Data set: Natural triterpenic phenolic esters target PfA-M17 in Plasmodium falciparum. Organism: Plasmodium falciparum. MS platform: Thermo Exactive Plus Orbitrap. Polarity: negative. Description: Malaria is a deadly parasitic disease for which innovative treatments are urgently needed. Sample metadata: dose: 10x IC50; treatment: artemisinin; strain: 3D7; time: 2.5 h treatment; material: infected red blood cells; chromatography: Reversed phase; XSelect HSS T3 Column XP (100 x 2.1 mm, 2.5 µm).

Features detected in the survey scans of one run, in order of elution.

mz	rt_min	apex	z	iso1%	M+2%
369.274	17.85	5.0e5	1	22	-
371.290	17.86	4.3e5	-	-	-
284.186	17.87	1.8e6	1	17	-
320.206	17.87	7.2e5	1	20	-
429.331	17.87	3.7e5	-	-	-
533.414	17.88	2.1e6	1	31	6
573.409	17.88	1.9e6	1	31	6
584.498	17.88	1.3e6	1	34	-
547.430	17.88	1.0e6	1	28	-
581.450	17.88	6.6e5	1	38	-
384.237	17.88	5.5e5	1	21	-
459.378	17.88	4.8e5	1	33	-
405.280	17.88	3.6e5	-	-	-
353.279	17.89	1.9e6	1	19	-
362.270	17.89	8.5e5	1	19	13
406.277	17.89	6.5e5	1	19	-
530.404	17.89	5.2e5	1	36	-
327.264	17.89	4.7e5	-	-	-
301.211	17.90	1.2e6	1	19	-
601.513	17.90	1.1e6	1	34	-
545.414	17.90	5.6e5	1	30	-
558.445	17.90	4.3e5	-	-	-
270.133	17.91	1.3e6	1	15	-
557.414	17.92	2.9e6	1	33	5
385.305	17.92	2.1e6	1	24	-
529.419	17.92	1.9e6	1	31	-
289.164	17.92	1.5e6	1	14	-
344.206	17.92	9.5e5	-	-	-
300.262	17.92	8.2e5	-	-	-
483.305	17.92	5.5e5	1	29	-
509.430	17.92	5.3e5	1	32	30
510.425	17.92	4.7e5	1	34	-
514.409	17.93	2.0e6	1	34	-
260.149	17.93	1.9e6	1	14	-
585.518	17.93	1.8e6	1	37	-
568.503	17.93	1.3e6	1	37	-
526.456	17.93	8.2e5	1	34	-
344.242	17.93	6.1e5	1	27	-
599.461	17.93	5.9e5	1	24	-
496.398	17.93	4.9e5	1	24	-
610.549	17.93	4.2e5	1	42	-
598.477	17.93	4.1e5	1	40	-
545.451	17.93	4.1e5	1	31	-
511.409	17.94	2.1e6	1	34	-
304.175	17.94	7.8e5	-	-	-
555.435	17.94	7.5e5	1	30	-
285.252	17.94	6.9e5	-	-	-
543.399	17.94	5.4e5	1	34	-
380.245	17.94	5.0e5	-	-	-
531.435	17.94	1.8e6	1	34	-
390.282	17.94	1.6e6	1	17	-
330.190	17.94	9.9e5	1	17	-
389.286	17.94	8.3e5	1	17	35
460.362	17.94	6.8e5	1	32	-
458.346	17.94	6.7e5	1	35	-
320.234	17.94	5.3e5	-	-	-
302.159	17.94	4.9e5	-	-	-
482.203	17.94	4.7e5	-	-	-
582.482	17.94	4.5e5	1	32	-
457.362	17.94	3.7e5	-	-	-
444.367	17.94	3.6e5	-	-	-
443.383	17.95	3.3e6	1	26	-
527.404	17.95	3.1e6	1	33	5
543.435	17.95	2.2e6	1	32	-
289.211	17.95	2.1e6	1	16	-
514.456	17.95	1.8e6	1	34	-
653.555	17.95	1.1e6	1	39	-
528.435	17.95	8.3e5	1	34	-
591.505	17.95	7.9e5	1	40	-
583.466	17.95	7.1e5	1	29	-
499.409	17.95	7.0e5	1	33	-
326.232	17.95	6.6e5	-	-	-
516.424	17.95	4.5e5	-	-	-
314.268	17.95	4.1e5	-	-	-
542.451	17.96	2.8e6	1	34	7
366.260	17.96	1.3e6	1	25	-
344.279	17.96	1.1e6	-	-	-
252.196	17.96	4.9e5	-	-	-
428.311	17.97	4.0e6	1	23	4
257.186	17.97	2.0e6	1	17	-
508.409	17.97	1.7e6	1	29	-
318.190	17.97	1.1e6	1	17	-
499.446	17.97	8.0e5	1	25	-
499.336	17.97	4.6e5	-	-	-
524.404	17.97	4.6e5	-	-	-
515.331	17.97	4.3e5	-	-	-
456.295	17.97	4.2e5	-	-	-
587.461	17.97	4.0e5	1	35	-
278.152	17.97	3.8e5	-	-	-
458.274	17.97	3.8e5	-	-	-
291.179	17.97	3.5e5	-	-	-
553.456	17.98	3.3e6	1	35	5
282.170	17.98	1.7e6	1	15	-
485.357	17.98	1.3e6	1	26	-
541.383	17.98	1.2e6	1	27	-
515.295	17.98	6.4e5	1	29	-
501.316	17.98	4.9e5	1	37	-
487.336	17.98	4.6e5	1	28	-
500.332	17.98	4.4e5	1	27	-
458.310	17.98	4.0e5	-	-	-
466.326	17.99	1.0e6	1	25	-
511.372	17.99	7.2e5	1	23	-
597.409	17.99	6.1e5	1	31	-
447.295	17.99	4.3e5	-	-	-
468.305	17.99	3.6e5	-	-	-
541.347	18.00	2.5e6	1	29	5
255.122	18.00	2.1e6	1	15	-
511.336	18.00	1.8e6	1	31	-
522.352	18.00	1.0e6	1	30	-
487.300	18.00	5.8e5	-	-	-
285.268	18.00	4.4e5	-	-	-
466.290	18.01	3.8e6	1	27	5
328.211	18.01	3.0e6	1	21	-
471.341	18.01	2.8e6	1	29	-
356.242	18.01	8.5e5	1	23	-
567.398	18.01	3.5e5	-	-	-
485.285	18.02	2.6e6	1	24	-
275.185	18.02	4.8e5	-	-	-
388.269	18.02	3.9e5	-	-	-
457.326	18.03	1.1e6	1	29	-
264.136	18.03	6.7e5	-	-	-
300.216	18.03	6.0e5	-	-	-
489.316	18.03	5.5e5	1	32	-
351.263	18.04	2.1e6	1	17	-
452.311	18.04	6.4e5	-	-	-
368.242	18.04	5.4e5	1	22	-
387.285	18.04	4.1e5	-	-	-
565.455	18.05	2.7e6	1	35	6
555.326	18.05	3.7e5	1	40	-
301.175	18.06	4.8e5	-	-	-
331.222	18.06	4.5e5	-	-	-
299.269	18.07	2.8e6	1	18	-
584.534	18.07	1.0e6	1	35	-
492.415	18.07	3.7e5	1	47	-
383.290	18.08	7.2e5	1	26	-
298.273	18.08	3.7e5	-	-	-
253.191	18.09	1.9e6	1	16	-
525.425	18.09	6.9e5	1	27	45
507.341	18.10	2.3e6	1	27	-
526.420	18.10	8.9e5	1	35	-
512.441	18.10	4.3e5	-	-	-
300.180	18.11	2.7e6	1	17	-
469.289	18.11	2.3e6	1	26	-
450.296	18.11	2.2e6	1	23	-
261.169	18.11	8.8e5	1	17	-
465.294	18.11	6.1e5	1	28	-
525.352	18.12	2.4e6	1	28	5
287.196	18.12	1.8e6	1	13	-
540.363	18.12	1.5e6	1	35	-
332.168	18.12	1.4e6	-	-	-
539.331	18.12	9.3e5	1	31	-
480.342	18.12	7.7e5	1	32	-
454.325	18.12	6.9e5	1	35	-
483.305	18.12	6.5e5	-	-	-
400.232	18.12	5.9e5	-	-	-
262.120	18.12	5.7e5	-	-	-
343.222	18.12	5.1e5	-	-	-
402.248	18.12	3.8e5	-	-	-
473.321	18.13	2.7e6	1	27	-
499.300	18.13	1.7e6	1	31	-
497.321	18.13	5.2e5	1	28	-
510.352	18.13	3.9e5	-	-	-
511.409	18.14	3.8e6	1	30	-
585.409	18.14	6.1e5	1	35	-
556.357	18.14	5.4e5	1	34	-
636.493	18.14	4.1e5	-	-	-
475.276	18.15	3.7e6	1	25	4
523.336	18.15	2.1e6	1	28	5
443.311	18.15	1.5e6	1	31	-
308.146	18.15	1.5e6	1	16	-
424.089	18.15	1.3e6	1	17	-
566.451	18.15	1.1e6	-	-	-
472.308	18.15	8.1e5	1	17	-
459.305	18.15	7.2e5	1	24	-
256.227	18.15	6.5e5	-	-	-
413.357	18.15	6.2e5	-	-	-
553.347	18.15	5.5e5	1	41	-
441.295	18.15	5.2e5	-	-	-
288.161	18.15	4.7e5	-	-	-
439.280	18.15	3.9e5	-	-	-
484.337	18.16	1.8e6	1	30	-
472.289	18.16	5.9e5	1	26	-
482.358	18.16	5.0e5	1	25	-
529.347	18.17	3.7e6	1	28	5
436.218	18.17	4.0e5	-	-	-
481.289	18.17	3.6e5	-	-	-
317.206	18.18	2.8e6	1	16	-
470.321	18.18	1.6e6	1	23	-
331.171	18.18	5.8e5	-	-	-
434.301	18.19	2.4e6	1	27	-
310.165	18.19	1.2e6	1	20	-
282.243	18.19	1.2e6	1	19	-
451.316	18.19	1.0e6	1	26	-
543.363	18.19	7.1e5	1	32	-
537.352	18.19	6.5e5	-	-	-
362.217	18.19	6.3e5	-	-	-
576.399	18.19	4.9e5	1	29	-
526.347	18.19	4.6e5	1	35	-
284.186	18.20	3.1e6	1	14	-
399.321	18.20	1.1e6	1	26	-
